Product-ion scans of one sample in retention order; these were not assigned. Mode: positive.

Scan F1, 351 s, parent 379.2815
119.0859:13 127.1107:8 128.9838:6 149.1286:6 172.0857:6 184.0710:11 185.0783:12 188.0712:6 201.1630:9 217.1178:8 290.1840:8 354.2278:6 377.2229:14 379.2831:100

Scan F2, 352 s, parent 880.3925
184.0740:6 318.2184:11 319.2260:7 335.2222:6 378.2395:12 379.2432:5 567.3234:7 700.3345:4 760.3435:12 761.3600:4 820.3745:41 821.3718:12 822.3785:4 880.3937:100

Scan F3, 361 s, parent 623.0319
331.9540:13 351.9585:9 393.9723:21 395.9645:5 413.9775:14 415.9724:13 455.9865:21 457.9835:7 475.9947:24 477.9895:43 540.0055:100 541.0085:12 558.0162:34 623.0315:80

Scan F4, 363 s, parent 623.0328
287.9474:5 331.9538:10 351.9602:7 393.9705:22 413.9772:15 415.9719:15 455.9878:19 457.9840:6 475.9941:18 477.9892:39 540.0065:94 541.0087:12 558.0161:32 623.0318:100

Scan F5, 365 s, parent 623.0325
331.9547:9 351.9604:7 393.9709:22 413.9781:13 415.9713:11 455.9871:21 457.9844:6 475.9934:22 477.9887:38 540.0061:100 541.0073:11 558.0171:32 621.4169:8 623.0316:99

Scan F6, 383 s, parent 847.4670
125.0956:5 159.1147:8 184.0732:46 215.1371:8 239.2357:8 273.1867:5 313.2149:5 313.2740:10 314.2744:5 317.2066:9 591.2288:5 659.3514:8 845.4927:13 847.4647:100

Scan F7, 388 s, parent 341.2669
105.0695:17 109.1012:12 123.1173:20 125.0970:9 158.1061:12 161.0906:11 161.1293:9 171.0102:12 173.0838:10 189.1619:12 193.1973:9 239.1470:9 321.1656:8 341.2659:100

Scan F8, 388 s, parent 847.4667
184.0728:39 245.1385:7 275.1810:5 313.2740:28 314.2746:5 365.2363:6 484.3798:5 553.3018:5 553.3422:9 555.3645:8 591.2253:10 685.4055:6 845.4980:11 847.4654:100

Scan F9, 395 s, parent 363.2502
99.0455:8 135.0469:7 145.1000:12 149.1327:9 187.1451:7 201.1318:7 223.1313:8 233.1944:7 236.1498:6 304.1452:7 324.3647:9 361.2306:10 361.2851:7 363.2502:100

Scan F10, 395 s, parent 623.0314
289.9450:6 331.9533:10 351.9594:9 393.9702:23 413.9774:14 415.9722:15 455.9873:20 457.9821:7 475.9931:22 477.9898:37 540.0057:100 541.0057:12 558.0156:31 623.0311:89

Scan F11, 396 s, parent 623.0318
191.1065:12 251.1263:7 331.9527:12 351.9599:8 393.9699:24 413.9769:15 415.9735:15 455.9862:20 475.9934:21 477.9882:41 540.0054:99 541.0093:13 558.0156:33 623.0307:100

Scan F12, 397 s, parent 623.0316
289.9419:8 331.9550:9 351.9607:9 393.9710:20 413.9778:17 415.9725:13 455.9865:18 457.9818:7 475.9945:20 477.9882:38 540.0057:100 541.0086:10 558.0159:30 623.0322:89

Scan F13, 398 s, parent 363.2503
99.0848:5 119.0844:5 128.0609:5 149.1353:5 157.1026:5 161.1378:6 165.0597:5 185.1297:8 197.1334:12 199.1445:7 209.1307:7 227.1369:6 361.2798:7 363.2504:100

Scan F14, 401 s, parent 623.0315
289.9426:8 331.9543:14 351.9597:10 393.9709:23 413.9767:14 415.9723:17 455.9879:19 475.9936:21 477.9890:41 540.0056:100 541.0081:13 558.0162:35 607.2552:10 623.0317:100

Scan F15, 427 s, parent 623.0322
289.9433:7 331.9546:13 351.9583:9 393.9696:22 413.9778:12 415.9719:13 455.9861:21 457.9811:7 475.9933:22 477.9882:37 540.0056:100 541.0087:10 558.0155:33 623.0317:83

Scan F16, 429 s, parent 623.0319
289.9421:7 331.9541:14 351.9604:9 393.9699:25 413.9760:17 415.9723:12 455.9867:19 457.9841:6 475.9921:21 477.9896:39 540.0064:95 541.0076:10 558.0171:31 623.0318:100

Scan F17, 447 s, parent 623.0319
289.9425:7 331.9526:9 351.9590:7 393.9693:23 413.9759:14 415.9727:15 455.9855:18 457.9853:5 475.9926:21 477.9896:40 540.0059:96 541.0080:13 558.0178:29 623.0323:100

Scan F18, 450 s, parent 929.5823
173.0458:13 239.2384:10 269.1764:24 275.2011:17 313.2732:100 314.2776:19 339.1780:10 349.2379:8 413.2158:26 507.4035:100 508.4083:28 547.4331:12 587.4662:8 651.4468:8

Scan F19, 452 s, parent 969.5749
107.0862:5 184.0740:10 227.1245:4 291.1969:4 295.2143:4 313.2779:8 335.2544:5 349.2364:5 467.3739:4 713.3431:8 966.5622:4 967.5228:5 967.6017:4 969.5751:100

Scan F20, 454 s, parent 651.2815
217.1195:2 313.2841:1 460.2269:2 505.2180:2 533.2535:3 575.2533:2 575.2776:2 591.2604:11 592.2634:4 593.2734:23 594.2759:10 595.2773:3 635.2921:2 651.2796:100

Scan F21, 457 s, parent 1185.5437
593.2753:100 594.2789:55 595.2872:11

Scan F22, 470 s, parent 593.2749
251.1386:5 322.1621:5 350.1606:3 363.2632:3 460.2260:4 495.4026:5 496.4088:3 531.2338:9 532.2374:4 533.2514:33 534.2590:13 535.2579:4 591.2580:19 593.2761:100

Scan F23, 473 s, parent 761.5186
184.0730:100 185.0766:6 189.1123:9 315.1434:5 411.3619:24 412.3658:7 429.3723:31 430.3763:9

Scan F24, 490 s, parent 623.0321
289.9449:6 331.9537:9 351.9614:7 393.9716:19 413.9768:13 415.9726:12 455.9861:16 457.9818:6 475.9929:22 477.9894:35 540.0062:91 541.0062:11 558.0167:29 623.0318:100

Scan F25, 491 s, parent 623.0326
289.9405:6 331.9539:12 351.9590:8 393.9700:21 413.9771:13 415.9744:13 455.9883:20 457.9826:8 475.9939:23 477.9886:43 540.0056:100 541.0112:11 558.0168:31 623.0321:99

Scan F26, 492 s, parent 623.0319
289.9441:6 331.9546:9 351.9574:9 393.9699:21 413.9744:15 415.9719:14 455.9878:18 457.9808:6 475.9940:22 477.9901:36 540.0059:99 541.0076:12 558.0165:33 623.0311:100

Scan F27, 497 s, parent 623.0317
289.9426:6 331.9543:11 351.9588:8 393.9712:21 413.9769:14 415.9720:15 455.9878:20 457.9836:7 475.9932:21 477.9897:37 540.0059:100 541.0088:13 558.0164:36 623.0311:98

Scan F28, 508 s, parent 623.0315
331.9530:12 351.9620:8 393.9719:23 413.9768:16 415.9733:13 455.9872:19 475.9937:22 477.9899:40 540.0065:94 541.0084:13 558.0165:31 561.2836:15 621.3049:16 623.0329:100

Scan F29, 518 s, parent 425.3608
95.0851:10 121.1006:9 133.1005:9 135.1171:9 137.1333:9 147.1175:9 163.1470:11 175.1500:9 187.1462:9 189.1620:12 191.1782:13 201.1639:10 405.3514:10 425.3598:100

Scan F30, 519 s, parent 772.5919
184.0726:85 263.2351:14 264.2672:26 275.2347:14 280.2621:35 282.2768:12 292.2630:100 293.2644:23 300.2886:24 310.2747:26 334.1649:15 392.3535:17 574.5183:23 592.5274:23

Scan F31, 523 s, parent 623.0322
331.9539:11 351.9604:10 393.9705:21 395.9642:5 413.9765:15 415.9736:13 455.9868:20 457.9838:5 475.9931:20 477.9892:39 540.0062:100 541.0095:12 558.0162:33 623.0314:99

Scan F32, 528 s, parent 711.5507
244.1322:7 259.2404:14 262.1427:13 272.2580:15 276.2681:100 277.2702:23 280.1526:10 290.1348:8 294.2792:8 308.1489:54 326.1593:8 368.2051:10 368.3167:12 530.4933:10

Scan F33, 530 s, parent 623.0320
289.9424:6 331.9553:10 351.9587:7 353.9559:6 393.9701:22 413.9768:12 415.9722:14 455.9871:18 475.9934:21 477.9890:36 540.0063:100 541.0076:11 558.0159:28 623.0321:97

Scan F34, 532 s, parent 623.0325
289.9442:6 331.9544:12 351.9611:7 393.9716:21 413.9774:14 415.9720:14 455.9879:22 457.9832:8 475.9935:22 477.9894:39 540.0061:100 541.0085:12 558.0164:33 623.0324:98

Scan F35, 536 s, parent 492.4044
95.0856:14 133.1036:14 137.0605:15 139.0373:49 153.0527:45 163.0744:20 167.0696:13 181.0477:100 181.0846:13 182.0541:16 195.1008:14 401.3351:17 419.3514:17 447.3418:24

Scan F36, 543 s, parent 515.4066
128.0711:7 135.1150:10 147.0458:15 165.0907:9 181.1596:8 193.1204:100 215.1425:7 217.0435:9 235.0918:13 409.3454:15 410.3419:15 431.3499:11 513.3644:8 515.3990:16

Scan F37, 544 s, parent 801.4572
184.0734:18 432.1536:14 460.1543:11 472.1455:27 492.1757:100 493.1828:27 522.1833:13 533.2541:23 534.2633:14 592.2711:33 593.2747:59 594.2789:25 799.5292:17 801.4579:30

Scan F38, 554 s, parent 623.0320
289.9452:7 331.9521:13 351.9620:12 353.9548:7 393.9700:23 413.9762:18 415.9731:15 455.9880:23 475.9930:19 477.9906:44 540.0067:100 541.0079:12 558.0164:34 623.0316:97

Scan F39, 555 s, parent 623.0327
289.9430:5 331.9539:8 341.3044:7 351.9597:7 393.9711:22 413.9771:15 415.9695:10 455.9894:17 475.9940:19 477.9896:37 540.0057:88 541.0082:9 558.0159:29 623.0325:100

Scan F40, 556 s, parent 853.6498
260.1648:8 288.1586:11 306.1668:20 316.1530:10 332.1476:18 333.1513:11 334.1647:100 335.1691:18 350.1568:11 352.1770:77 353.1810:15 464.3008:6 519.3453:17 853.6558:9

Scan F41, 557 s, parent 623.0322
289.9415:8 331.9560:14 351.9602:8 353.9560:7 393.9704:21 413.9766:17 415.9728:14 455.9872:23 475.9961:23 477.9899:37 540.0061:98 541.0120:11 558.0178:35 623.0333:100

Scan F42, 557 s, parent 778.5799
95.0863:1 121.1023:2 123.1154:1 137.0987:1 167.0717:1 184.0726:31 185.0784:3 341.3071:3 758.5720:1 778.5792:100

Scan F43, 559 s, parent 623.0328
289.9442:6 331.9548:13 349.1996:7 351.9607:8 393.9692:24 413.9768:15 415.9735:17 455.9861:18 475.9923:24 477.9893:43 540.0054:97 541.0110:15 558.0157:33 623.0325:100

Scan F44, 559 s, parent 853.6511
243.1363:8 260.1628:7 288.1589:19 306.1704:24 316.1563:15 334.1650:76 335.1671:14 352.1755:100 353.1827:16 366.2268:7 426.2521:10 464.2945:9 538.3711:9 853.6486:19

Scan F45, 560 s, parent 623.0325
287.9478:7 289.9448:6 331.9525:11 351.9604:8 393.9712:20 413.9764:15 415.9724:10 455.9893:16 475.9923:17 477.9900:38 540.0056:79 541.0093:11 558.0163:27 623.0317:100

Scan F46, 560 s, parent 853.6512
260.1635:8 288.1639:19 306.1683:13 332.1471:9 334.1659:100 335.1719:14 352.1762:65 353.1785:12 366.2249:17 394.1894:8 426.2487:15 538.3671:13 752.5767:12 853.6530:17

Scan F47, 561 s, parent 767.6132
195.0025:18 244.1315:8 262.1435:9 290.1404:22 306.1338:14 308.1499:100 309.1512:15 326.1585:8 335.2554:8 382.2205:16 424.2706:19 554.4063:13 666.5310:23 767.6149:11

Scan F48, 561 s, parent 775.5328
184.0730:52 253.1056:17 294.1352:17 335.2563:11 382.2194:43 424.2669:33 425.2760:20 497.3109:21 519.2919:17 554.4120:20 555.4084:16 666.5320:16 667.5401:24 775.5287:100

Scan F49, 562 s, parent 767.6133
195.0038:28 216.1369:5 234.1524:8 244.1315:16 262.1426:11 272.1270:7 280.1547:5 290.1382:15 306.1367:10 308.1492:100 309.1513:17 326.1626:17 452.3335:4 767.6068:8

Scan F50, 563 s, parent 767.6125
195.0018:15 244.1344:9 251.0914:18 262.1455:21 280.1559:14 290.1382:9 306.1324:9 308.1490:100 309.1513:21 326.1598:15 340.2147:8 452.3322:7 512.3596:9 767.6078:7

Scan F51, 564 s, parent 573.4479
95.0836:5 105.0630:5 109.1012:5 119.0832:6 135.1325:5 145.0998:7 147.1205:11 201.0978:4 234.1492:5 239.1802:6 317.2060:100 318.2081:18 571.5099:5 573.4445:49

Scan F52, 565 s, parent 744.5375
195.0057:14 239.2352:7 251.0899:19 262.1403:9 290.1382:10 308.1503:18 572.3911:13 573.3907:7 573.4874:11 632.4168:9 684.5293:12 685.5152:7 742.5261:9 744.5388:100

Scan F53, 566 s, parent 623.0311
331.9541:14 351.9590:11 353.9542:6 393.9689:20 413.9759:16 415.9741:12 455.9876:18 457.9786:7 475.9934:19 477.9885:36 540.0053:96 541.0089:10 558.0151:28 623.0317:100

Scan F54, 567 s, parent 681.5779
190.1235:14 192.1389:15 218.1205:9 220.0981:16 225.0757:15 236.1282:16 262.1061:75 264.1224:100 265.2639:8 280.1157:44 282.1310:35 282.2793:22 283.1349:11 666.6409:9

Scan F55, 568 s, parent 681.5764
150.0891:7 163.1106:6 165.1296:7 190.1254:20 192.1360:11 220.0978:9 236.1270:18 262.1084:17 264.1226:100 265.1302:13 280.1139:14 282.1336:42 282.2813:11 283.1373:9

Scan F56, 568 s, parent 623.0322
287.9476:9 289.9428:12 331.9519:13 351.9586:8 393.9697:24 413.9785:17 415.9714:13 455.9897:18 475.9934:24 477.9883:37 540.0064:100 541.0049:11 558.0175:29 623.0346:79

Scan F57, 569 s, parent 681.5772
151.1094:5 159.1153:7 163.1444:4 185.1300:5 190.1203:8 192.1386:30 193.1443:4 203.1786:6 218.1176:5 236.1309:9 264.1230:100 265.1303:16 282.1342:43 283.1364:5

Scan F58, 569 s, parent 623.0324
289.9415:9 331.9538:15 351.9597:10 393.9726:19 413.9764:15 415.9725:16 455.9853:23 457.9825:8 475.9944:25 477.9896:41 540.0051:100 541.0131:11 558.0162:30 623.0330:97

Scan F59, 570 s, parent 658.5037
159.1153:5 165.0909:10 175.1455:6 195.1004:5 217.1606:6 227.0873:6 239.0886:6 264.1208:7 271.1074:5 322.1203:5 434.2495:11 546.3808:37 547.3867:12 658.5006:100

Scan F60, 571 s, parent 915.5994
313.2722:8 533.2546:11 551.2603:20 552.2727:9 579.2241:42 592.2684:9 593.2748:29 594.2737:10 621.2375:12 638.2452:12 639.2479:31 640.2377:12 659.3643:20 915.6000:100

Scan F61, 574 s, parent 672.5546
163.1119:6 165.0912:100 166.0959:13 177.0888:20 181.1222:34 193.1191:6 203.1063:8 205.1204:4 217.1221:8 265.1775:5 337.2337:8 427.3549:6 429.3729:7

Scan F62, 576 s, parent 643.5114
177.0881:100 178.0917:6 193.1195:55 194.1220:7 305.2479:4 337.2349:33 338.2352:5 497.3821:11

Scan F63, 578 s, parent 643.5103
97.1013:4 123.1149:5 135.1168:6 145.0993:5 177.0883:100 187.1463:5 193.1199:40 305.2426:6 335.3403:6 337.2328:28 338.2344:7 365.1864:6 497.3756:6 498.3802:6

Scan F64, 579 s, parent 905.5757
567.2617:35 568.2626:13 593.2759:5 626.2711:26 627.2794:85 628.2859:31 629.2885:6 885.5544:5 886.5712:4 903.5648:5 905.5770:100

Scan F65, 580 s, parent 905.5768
567.2608:44 568.2621:15 593.2747:4 626.2726:38 627.2802:100 628.2801:35 629.2874:8 905.5756:80

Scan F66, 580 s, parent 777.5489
151.0739:9 184.0758:41 279.1299:12 363.2632:11 391.2544:53 409.2662:16 497.3107:28 498.3116:9 521.2974:15 521.3997:26 522.3970:10 623.4633:11 735.5880:31 777.5527:100

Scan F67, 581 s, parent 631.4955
362.1862:6 418.2525:25 419.2515:6 474.3102:100 475.3139:25 476.3261:5 530.3727:71 531.3790:21 586.4367:41 587.4385:18

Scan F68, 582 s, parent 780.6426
233.1252:6 251.1378:11 279.1357:15 363.2624:6 391.2586:100 392.2605:26 409.2687:23 410.2685:9 521.3950:36 522.3960:21 539.3983:9 651.5333:9 735.5875:23 736.5906:12

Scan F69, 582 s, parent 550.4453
95.0860:56 133.1020:100 145.1016:79 171.1175:66 173.1370:74 191.1492:57 195.1161:66 199.1478:60 205.1572:84 209.1340:54 221.1330:69 298.3415:100 547.4953:67 548.5050:100

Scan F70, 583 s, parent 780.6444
184.0740:37 251.1361:27 279.1349:30 297.1432:18 391.2610:100 392.2593:16 409.2676:51 410.2740:23 411.3550:14 521.3932:29 577.4644:16 651.5239:18 735.5950:21 777.5357:14

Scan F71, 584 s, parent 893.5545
362.1651:7 380.1663:10 436.2261:7 539.2405:100 540.2480:31 541.2469:8 614.2413:4 615.2587:22 616.2521:6 893.5546:16

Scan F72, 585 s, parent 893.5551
362.1578:7 380.1694:7 539.2413:100 540.2429:31 541.2459:7 615.2573:15 893.5562:10

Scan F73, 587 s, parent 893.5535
362.1594:5 380.1677:6 539.2406:100 540.2433:40 541.2471:7 615.2562:16 616.2643:5 893.5560:12

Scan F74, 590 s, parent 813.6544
210.0747:19 262.2524:53 280.2640:25 298.2714:33 350.1996:17 368.2038:13 424.2740:34 442.2763:18 480.3308:34 554.4030:29 618.5759:14 636.5914:100 637.5939:24 654.6027:28

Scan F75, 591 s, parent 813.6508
245.2267:20 262.2518:31 263.2429:22 280.2620:36 336.1404:17 350.1940:38 368.2035:28 424.2682:33 442.2782:17 480.3333:16 554.4014:40 555.4114:24 636.5904:100 637.5833:19

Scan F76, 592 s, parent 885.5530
533.2537:72 534.2587:35 561.2545:6 591.2615:13 592.2739:35 593.2749:100 594.2794:39 595.2889:11 609.2698:11 613.4849:7 614.4879:5 867.5426:45 868.5615:24 885.5555:49

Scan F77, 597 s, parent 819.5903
165.0936:14 262.2541:44 263.2387:14 280.2599:30 298.2797:18 363.1972:14 463.2833:19 636.6003:40 637.5877:21 654.5934:15 655.6025:13 801.5883:29 802.5722:25 819.5908:100

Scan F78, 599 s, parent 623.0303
287.9521:8 289.9469:10 331.9522:20 351.9590:8 393.9682:24 413.9784:24 415.9760:24 455.9862:18 475.9918:27 477.9902:51 540.0078:96 541.0083:15 558.0186:34 623.0320:100

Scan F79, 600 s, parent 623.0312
287.9470:8 331.9544:10 351.9592:12 393.9731:28 395.9694:11 413.9799:16 415.9752:16 455.9824:23 475.9900:21 477.9894:57 540.0070:100 541.0089:19 558.0203:34 623.0311:81

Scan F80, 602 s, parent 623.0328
331.9599:9 351.9620:13 393.9679:13 395.9725:7 413.9780:11 415.9683:10 455.9916:18 457.9832:9 475.9944:24 477.9891:41 540.0070:95 541.0156:8 558.0182:42 623.0313:100

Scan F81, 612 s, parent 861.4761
127.0539:4 189.0938:4 191.1117:4 270.9899:8 301.2034:4 339.2894:4 583.2440:6 583.2761:11 584.2432:6 605.2472:11 606.2237:5 639.4842:4 639.5280:4 861.4755:100

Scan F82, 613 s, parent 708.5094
383.1416:7 439.2047:28 440.2087:6 495.2647:92 496.2692:31 551.3286:100 552.3321:39 553.3363:8 607.3901:73 608.3941:32 663.4543:43 664.4615:17 665.4667:7 706.5958:8

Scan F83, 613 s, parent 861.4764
109.1021:7 142.9351:4 212.1363:5 251.1852:4 284.0282:5 286.9862:5 381.2742:4 446.2662:4 583.2502:10 605.2450:11 637.4773:5 639.4984:7 640.5129:6 861.4792:100

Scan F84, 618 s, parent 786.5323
122.0979:11 124.0874:100 125.0852:31 126.0849:10 184.0762:19 185.1360:8 195.0015:22 203.1452:7 203.1858:7 397.3806:12 552.3160:8 573.4898:14 607.3899:15 608.3895:9

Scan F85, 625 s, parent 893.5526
539.2398:100 540.2455:43 541.2440:7 551.2253:6 583.2299:8 611.2861:4 614.2744:4 615.2549:41 616.2626:18 893.5522:31

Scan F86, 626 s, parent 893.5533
539.2423:100 540.2436:36 541.2441:10 583.2267:5 611.2648:9 612.2603:5 614.2485:5 615.2565:32 616.2552:11 889.5480:5 890.5358:6 893.5550:27

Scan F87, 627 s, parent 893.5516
539.2389:100 540.2418:52 541.2455:10 551.2272:13 552.2292:10 583.2264:5 610.2305:6 611.2468:17 612.2579:7 615.2573:40 616.2567:11 617.2638:6 890.5335:6 893.5495:32

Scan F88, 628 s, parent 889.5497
539.2415:100 540.2389:11 551.2249:50 552.2350:23 592.2665:14 593.2760:35 594.2735:16 609.2856:10 610.2438:17 611.2498:72 612.2484:24 615.2567:34 887.5510:12 889.5419:52

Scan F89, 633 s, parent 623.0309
290.9219:8 311.9418:8 331.9571:17 351.9578:7 393.9698:24 413.9829:9 415.9705:17 455.9851:23 475.9996:14 477.9886:40 540.0068:100 541.0080:10 558.0122:37 623.0359:73

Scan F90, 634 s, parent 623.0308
331.9600:15 373.9637:16 393.9650:40 395.9660:16 413.9795:21 415.9740:14 455.9873:18 457.9798:14 475.9939:23 477.9865:57 540.0062:97 541.0015:19 558.0092:31 623.0317:100

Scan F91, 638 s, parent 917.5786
552.2755:18 565.2479:30 579.2617:43 580.2624:37 591.2579:28 606.2490:17 607.2527:28 608.2571:24 639.2858:100 640.2855:34 677.2901:18 885.5616:44 886.5536:27 917.5826:65

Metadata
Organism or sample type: Atta texana
Instrument: maXis
Sample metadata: method: C18 reversed phase LC, maXis Q-TOF, ESI positive; extract: dichloromethane-methanol (2:1); setting: fungus garden layer A; material: fungus garden
Title: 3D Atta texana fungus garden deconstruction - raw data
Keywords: Atta texana, Fungus-growing Atta texana
